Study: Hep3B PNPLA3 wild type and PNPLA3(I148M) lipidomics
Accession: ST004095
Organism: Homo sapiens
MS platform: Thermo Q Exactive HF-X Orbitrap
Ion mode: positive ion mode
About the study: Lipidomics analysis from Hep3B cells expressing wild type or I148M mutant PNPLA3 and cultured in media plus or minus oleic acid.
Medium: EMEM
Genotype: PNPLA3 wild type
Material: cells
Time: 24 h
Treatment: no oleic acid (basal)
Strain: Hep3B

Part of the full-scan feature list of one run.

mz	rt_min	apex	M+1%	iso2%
744.497	10.79	5.5e6	44	-
712.545	10.79	2.0e6	-	-
1444.177	10.79	1.8e6	97	-
302.793	10.79	8.9e5	-	-
737.639	10.80	5.2e6	-	-
858.599	10.80	5.2e6	48	-
760.629	10.80	4.3e6	54	-
709.583	10.80	1.2e6	-	-
739.689	10.80	1.2e6	-	-
1450.084	10.82	1.7e6	-	-
706.183	10.82	1.7e6	-	-
750.576	10.82	1.4e6	-	-
739.611	10.82	1.4e6	-	-
1487.081	10.83	9.4e5	-	-
706.877	10.85	2.4e6	-	-
1437.069	10.85	1.5e6	-	-
1424.066	10.85	1.4e6	-	-
701.083	10.86	6.0e6	-	-
712.057	10.86	5.8e6	-	-
722.553	10.86	4.5e6	-	-
707.613	10.86	3.9e6	-	-
1570.085	10.86	2.9e6	93	-
713.073	10.86	2.6e6	-	-
702.074	10.86	2.5e6	-	-
1596.103	10.86	1.8e6	-	-
786.502	10.87	6.2e6	48	-
1488.100	10.87	3.9e6	85	-
804.552	10.87	3.7e6	-	-
821.589	10.89	2.5e6	-	-
1597.102	10.90	2.0e6	-	-
1547.087	10.90	1.9e6	-	-
706.653	10.90	1.9e6	-	-
1564.129	10.90	1.8e6	-	-
520.509	10.92	4.8e6	-	-
601.520	10.92	4.3e6	-	-
214.420	10.92	3.5e6	-	-
878.574	10.92	3.0e6	-	-
715.509	10.92	1.8e6	-	-
820.586	10.93	6.4e6	-	-
904.589	10.95	3.1e6	-	-
1546.085	10.96	2.4e6	-	-
1435.125	10.96	2.0e6	-	-
733.677	10.96	2.0e6	-	-
302.790	10.98	2.0e6	-	-
1475.592	10.98	2.0e6	131	-
1477.097	10.98	1.2e6	-	-
1580.069	11.00	3.4e6	122	73
664.492	11.00	3.0e6	-	-
627.533	11.00	2.9e6	-	-
770.507	11.00	2.9e6	-	-
732.411	11.02	3.5e6	38	-
796.585	11.03	5.6e6	-	-
1643.111	11.03	4.3e6	78	64
911.566	11.05	5.9e6	75	-
1572.101	11.05	5.4e6	86	44
1548.100	11.05	4.7e6	105	-
727.781	11.05	3.8e6	-	-
739.401	11.05	3.7e6	-	-
882.611	11.05	1.7e6	-	-
1536.099	11.05	1.5e6	-	-
678.544	11.06	4.8e6	-	-
214.420	11.06	4.2e6	-	-
732.903	11.06	2.8e6	-	-
1620.114	11.06	2.0e6	-	-
786.579	11.08	6.9e6	-	-
884.615	11.08	3.5e6	62	-
812.545	11.08	1.9e6	-	-
776.207	11.09	6.4e6	-	-
732.202	11.09	2.8e6	-	-
764.716	11.09	2.6e6	-	-
783.641	11.11	3.7e6	-	-
777.199	11.11	3.0e6	-	-
1596.112	11.11	2.4e6	-	-
1646.127	11.11	1.8e6	-	-
733.479	11.12	5.2e6	-	-
789.013	11.12	4.5e6	62	-
758.504	11.12	3.2e6	-	-
1489.103	11.12	2.8e6	-	-
778.537	11.12	2.7e6	-	-
717.587	11.12	1.8e6	-	-
679.545	11.12	1.6e6	-	-
1590.148	11.14	6.3e6	90	-
752.523	11.14	5.7e6	-	-
214.416	11.14	5.0e6	-	-
753.524	11.14	4.6e6	-	-
786.528	11.14	2.0e6	-	-
863.563	11.18	5.2e6	-	-
604.538	11.18	4.8e6	-	-
792.589	11.18	1.9e6	-	-
1619.108	11.18	1.7e6	-	-
779.540	11.19	2.0e6	-	-
862.558	11.21	2.3e6	-	-
808.674	11.21	2.2e6	-	-
830.568	11.21	2.0e6	-	-
766.572	11.21	1.5e6	-	-
1448.069	11.22	7.7e6	69	38
1430.022	11.22	4.6e6	99	53
864.566	11.22	2.1e6	-	-
1568.085	11.24	3.3e6	139	74
820.586	11.24	2.8e6	-	-
1616.161	11.24	2.4e6	-	-
651.535	11.25	6.5e6	45	-
1553.062	11.25	2.2e6	-	-
1594.105	11.25	1.6e6	143	-
704.522	11.25	1.5e6	-	-
842.569	11.28	3.5e6	64	-
746.448	11.28	1.9e6	-	-
1548.101	11.29	5.8e6	112	-
719.533	11.29	2.8e6	-	-
1602.076	11.29	2.1e6	-	-
734.665	11.29	1.9e6	-	-
524.503	11.29	1.8e6	-	-
1574.115	11.29	1.8e6	-	-
836.600	11.29	1.3e6	-	-
506.494	11.31	2.0e6	-	-
1503.043	11.31	1.8e6	-	-
1603.079	11.32	3.5e6	64	-
302.792	11.34	1.4e6	-	-
861.620	11.34	1.3e6	-	-
758.504	11.35	6.4e6	-	-
1627.079	11.35	6.0e6	116	66
214.414	11.35	2.5e6	-	-
1575.118	11.35	2.3e6	-	-
758.697	11.35	2.1e6	-	-
551.503	11.37	6.3e6	41	-
788.518	11.37	2.8e6	-	-
1529.060	11.37	2.1e6	-	-
214.418	11.38	3.5e6	-	-
1619.111	11.38	2.5e6	85	-
760.371	11.38	1.2e6	-	-
341.305	11.39	2.6e6	-	-
910.549	11.39	2.0e6	-	-
758.967	11.39	1.8e6	-	-
759.194	11.39	1.2e6	-	-
1791.149	11.41	6.6e6	89	60
778.538	11.41	2.9e6	-	-
1774.127	11.41	2.2e6	-	-
1530.064	11.41	2.0e6	-	-
758.171	11.41	1.8e6	-	-
1671.137	11.42	2.5e6	-	-
800.543	11.42	1.5e6	-	-
772.779	11.42	1.4e6	-	-
909.547	11.44	3.9e6	-	-
758.465	11.44	2.9e6	-	-
1515.067	11.44	1.9e6	-	-
808.540	11.44	1.5e6	-	-
1650.087	11.44	1.4e6	-	-
757.556	11.44	1.3e6	-	-
716.550	11.44	6.4e5	-	-
1550.115	11.45	5.9e6	97	50
758.673	11.45	4.1e6	-	-
1528.054	11.45	2.5e6	-	-
758.718	11.45	2.2e6	-	-
736.587	11.45	1.1e6	-	-
913.580	11.47	3.1e6	48	-
750.535	11.47	2.9e6	-	-
1672.145	11.47	1.9e6	-	-
758.396	11.47	1.3e6	-	-
653.550	11.48	7.5e6	46	-
1558.090	11.48	1.5e6	98	-
1679.107	11.48	1.5e6	-	-
850.560	11.48	1.3e6	-	-
764.708	11.50	5.3e6	-	-
752.502	11.50	4.8e6	-	-
753.491	11.50	2.5e6	-	-
1521.088	11.50	1.0e6	-	-
605.541	11.50	9.9e5	-	-
723.511	11.51	3.3e6	53	-
1568.158	11.51	2.8e6	64	-
802.606	11.51	1.6e6	-	-
738.383	11.51	1.5e6	-	-
861.620	11.51	1.3e6	-	-
771.514	11.51	1.2e6	-	-
785.505	11.53	1.4e6	-	-
738.505	11.54	4.6e6	36	-
765.727	11.54	2.6e6	-	-
796.524	11.54	2.2e6	66	-
1509.080	11.54	2.2e6	61	-
1448.068	11.54	2.0e6	113	-
538.519	11.54	1.4e6	-	-
703.626	11.54	1.1e6	-	-
1432.038	11.56	3.6e6	95	-
725.518	11.56	1.2e6	-	-
665.597	11.56	7.9e5	-	-
1458.054	11.57	4.4e6	83	34
1528.129	11.57	1.3e6	-	-
1528.053	11.58	2.6e6	116	-
282.279	11.58	2.0e6	-	-
758.187	11.58	1.2e6	-	-
790.577	11.58	9.5e5	-	-
776.550	11.60	7.3e5	-	-
683.609	11.62	1.3e6	-	-
523.473	11.62	7.6e5	-	-
1554.072	11.63	7.6e6	87	47
1484.067	11.63	4.2e6	117	46
1578.070	11.63	1.8e6	73	-
736.659	11.63	1.2e6	-	-
748.489	11.63	1.1e6	-	-
813.500	11.63	1.0e6	-	-
819.356	11.63	9.8e5	-	-
803.609	11.63	7.1e5	-	-
846.600	11.64	3.3e6	61	-
764.715	11.64	3.1e6	-	-
1624.078	11.64	3.0e6	113	60
765.524	11.64	2.4e6	-	-
564.534	11.64	1.7e6	53	-
1596.119	11.64	1.3e6	-	-
702.536	11.64	1.0e6	-	-
709.546	11.64	7.5e5	-	-
834.528	11.66	3.9e6	46	-
667.614	11.66	1.3e6	-	-
1462.083	11.66	1.2e6	-	-
850.491	11.66	7.9e5	-	-
699.604	11.66	7.2e5	-	-
1522.087	11.67	1.0e6	-	-
482.405	11.67	1.0e6	-	-
828.623	11.67	9.5e5	-	-
1463.090	11.69	1.9e6	-	-
1478.115	11.69	1.9e6	117	-
1570.104	11.69	1.8e6	120	-
1580.082	11.69	1.7e6	74	-
1597.122	11.69	1.5e6	-	-
1650.096	11.69	1.4e6	80	-
860.540	11.69	1.3e6	-	-
1558.100	11.69	1.0e6	-	-
714.934	11.69	9.9e5	-	-
736.566	11.69	6.8e5	-	-
728.523	11.70	4.7e6	53	-
775.548	11.70	2.2e6	-	-
556.441	11.70	9.4e5	-	-
726.238	11.70	8.3e5	-	-
1495.142	11.72	2.1e6	70	-
628.497	11.72	7.0e5	-	-
690.541	11.73	1.4e6	-	-
644.494	11.73	1.1e6	-	-
804.553	11.74	5.7e6	50	-
1485.160	11.74	2.0e6	92	-
1565.142	11.74	2.0e6	-	-
791.571	11.74	1.7e6	-	-
654.553	11.74	1.6e6	-	-
1511.176	11.76	4.6e6	88	44
774.543	11.76	4.2e6	-	-
816.576	11.76	3.9e6	-	-
753.676	11.76	3.3e6	-	-
1622.132	11.76	9.3e5	-	-
759.694	11.78	3.3e6	-	-
1473.159	11.78	3.0e6	68	-
892.590	11.78	2.7e6	56	-
615.534	11.78	2.1e6	-	-
760.709	11.78	1.6e6	-	-
1559.109	11.78	1.3e6	-	-
302.792	11.78	1.2e6	-	-
1506.222	11.79	6.5e6	76	43
1504.133	11.79	2.8e6	-	-
751.600	11.79	2.1e6	-	-
753.998	11.79	1.4e6	-	-
1466.113	11.79	1.1e6	-	-
1502.187	11.79	1.1e6	-	-
1499.176	11.80	7.4e6	97	-
826.558	11.80	1.8e6	-	-
313.274	11.80	1.7e6	-	-
875.563	11.80	1.3e6	-	-
753.236	11.80	1.0e6	-	-
784.500	11.82	3.6e6	49	-
753.716	11.82	2.1e6	-	-
1562.196	11.82	1.6e6	113	-
750.581	11.83	2.4e6	-	-
786.548	11.83	1.3e6	-	-
274.274	11.83	7.7e5	-	-
214.417	11.85	2.8e6	-	-
1505.134	11.85	2.4e6	-	-
1592.163	11.85	2.2e6	100	-
792.061	11.85	1.6e6	-	-
779.193	11.85	1.5e6	-	-
1530.148	11.86	7.7e6	91	51
794.594	11.86	4.7e6	-	-
880.590	11.86	4.3e6	65	-
1568.163	11.86	3.9e6	96	51
788.596	11.86	2.9e6	-	-
740.646	11.86	2.9e6	-	-
752.568	11.86	2.8e6	-	-
778.203	11.86	2.8e6	-	-
791.045	11.86	2.8e6	-	-
1501.184	11.86	2.4e6	-	-
1561.189	11.86	1.9e6	-	-
848.615	11.86	1.5e6	-	-
678.507	11.86	1.1e6	-	-
1618.175	11.86	9.8e5	-	-
1492.131	11.88	4.9e6	86	35
1556.164	11.88	3.8e6	75	46
1052.709	11.88	3.6e6	85	-
1554.145	11.88	2.6e6	65	-
818.605	11.88	2.4e6	-	-
792.589	11.88	2.0e6	-	-
863.564	11.88	1.9e6	74	-
746.195	11.88	1.0e6	-	-
214.414	11.89	2.1e6	-	-
743.604	11.89	1.5e6	56	-
227.070	11.89	1.3e6	-	-
1564.207	11.89	1.3e6	-	-
830.567	11.90	3.2e6	53	-
1594.174	11.90	2.1e6	75	-
570.547	11.90	1.7e6	-	-
741.635	11.90	1.3e6	-	-
710.560	11.90	1.1e6	-	-
723.512	11.90	8.9e5	-	-
777.564	11.92	3.1e6	-	-
367.321	11.92	2.5e6	-	-
1527.117	11.92	1.9e6	61	-
803.580	11.92	1.4e6	-	-
628.499	11.92	1.3e6	-	-
819.610	11.92	1.2e6	-	-
773.631	11.92	1.1e6	-	-
852.575	11.92	8.9e5	-	-
795.595	11.93	2.5e6	-	-
1521.155	11.93	1.8e6	-	-
684.202	11.93	1.2e6	-	-
778.899	11.93	1.1e6	-	-
651.535	11.93	8.8e5	-	-
803.897	11.93	8.2e5	-	-
817.386	11.93	8.1e5	-	-
339.289	11.95	6.3e6	34	-
341.305	11.95	5.8e6	23	-
1574.117	11.95	1.2e6	-	-
868.589	11.95	7.4e5	-	-
813.610	11.96	5.1e6	21	-
601.519	11.96	4.6e6	52	-
820.609	11.96	4.1e6	49	-
1488.099	11.96	2.4e6	73	-
1512.097	11.98	4.2e6	116	-
1519.148	11.98	3.6e6	69	-
1508.069	11.98	3.0e6	79	62
1515.117	11.98	2.2e6	-	-
790.606	11.98	6.9e5	-	-
563.503	11.99	2.6e6	49	-
818.568	11.99	2.0e6	60	-
1559.090	11.99	1.5e6	-	-
772.779	11.99	1.5e6	-	-
1470.053	11.99	1.2e6	114	92
765.525	11.99	9.0e5	-	-
311.258	11.99	8.5e5	-	-
1522.162	11.99	6.2e5	-	-
1532.065	12.01	6.4e6	89	93
1553.131	12.01	2.1e6	-	-
1524.098	12.01	1.4e6	83	-
760.373	12.01	1.3e6	-	-
1575.119	12.01	1.3e6	-	-
822.552	12.01	6.5e5	-	-
1514.111	12.02	4.2e6	-	-
1550.117	12.02	4.1e6	122	-
1576.129	12.02	2.4e6	92	62
1538.109	12.02	2.4e6	89	-
1499.083	12.02	1.1e6	-	-
930.606	12.04	5.1e6	71	29
653.550	12.04	4.1e6	47	-
1655.110	12.04	2.1e6	87	84
913.580	12.04	2.0e6	61	-
911.562	12.04	1.3e6	68	-
1496.069	12.04	1.2e6	77	-
1560.097	12.05	1.5e6	56	-
627.534	12.07	5.4e6	-	-
784.518	12.07	1.9e6	-	-
1579.150	12.07	9.3e5	-	-
800.544	12.07	9.1e5	-	-
1476.099	12.07	7.0e5	142	-
762.564	12.08	1.2e6	71	-
1537.099	12.08	1.1e6	-	-
717.560	12.08	1.1e6	-	-
600.468	12.08	9.5e5	-	-
589.519	12.09	3.4e6	42	-
790.536	12.09	3.2e6	29	-
793.593	12.09	2.0e6	-	-
1540.125	12.09	1.6e6	87	-
1498.081	12.09	1.5e6	-	-
850.559	12.09	1.2e6	-	-
628.500	12.09	1.1e6	-	-
1502.110	12.09	9.4e5	-	-
695.644	12.09	6.9e5	-	-
724.528	12.11	7.8e6	51	12
1522.081	12.12	1.1e6	108	-
1565.131	12.12	9.9e5	-	-
741.527	12.12	8.1e5	-	-
1124.978	12.12	7.9e5	79	-
527.434	12.12	7.1e5	-	-
834.529	12.12	6.2e5	-	-
502.498	12.14	3.8e6	28	-
792.590	12.14	3.5e6	-	-
692.559	12.14	3.4e6	46	-
713.656	12.14	2.7e6	56	-
282.279	12.14	1.4e6	-	-
686.202	12.14	7.6e5	-	-
703.626	12.15	2.3e6	-	-
1332.080	12.15	7.4e5	-	-
571.460	12.15	7.2e5	-	-
723.511	12.15	6.8e5	-	-
1098.014	12.17	7.5e6	68	31
264.268	12.17	3.8e6	20	-
576.475	12.17	2.6e6	35	-
582.557	12.17	1.8e6	51	-
1306.064	12.17	1.5e6	78	-
